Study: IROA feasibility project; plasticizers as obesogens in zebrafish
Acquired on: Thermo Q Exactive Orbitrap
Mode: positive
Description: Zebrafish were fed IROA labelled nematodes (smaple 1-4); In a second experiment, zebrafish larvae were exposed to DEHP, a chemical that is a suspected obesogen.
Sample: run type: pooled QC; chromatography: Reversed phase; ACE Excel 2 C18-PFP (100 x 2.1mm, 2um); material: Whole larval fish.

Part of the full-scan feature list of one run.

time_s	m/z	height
111	393.981	7.6e4
111	222.061	6.4e4
111	103.061	4.8e4
111	159.017	1.5e5
111	203.002	1.3e5
111	404.035	1.3e5
111	223.003	7.9e4
111	415.039	7.2e4
111	214.506	6.6e4
111	117.018	6.5e4
111	434.998	6.2e4
111	205.018	6.0e4
111	282.082	1.6e5
111	443.991	1.1e5
111	231.994	1.1e5
111	204.520	9.9e4
111	423.508	9.7e4
111	167.997	9.7e4
111	436.985	5.0e4
111	119.090	1.5e5
111	189.507	1.0e5
111	123.012	8.0e4
111	435.976	4.5e4
111	169.010	1.3e5
111	179.999	9.0e4
111	139.517	8.7e4
111	289.981	6.1e4
111	135.095	5.3e4
112	137.524	1.2e5
112	214.515	7.0e4
112	213.511	5.5e4
112	192.015	5.4e4
112	221.992	4.1e4
112	70.013	2.8e5
112	160.031	9.6e4
112	140.986	7.2e4
112	228.982	6.9e4
112	294.996	3.4e4
112	220.495	1.0e5
112	520.985	5.1e4
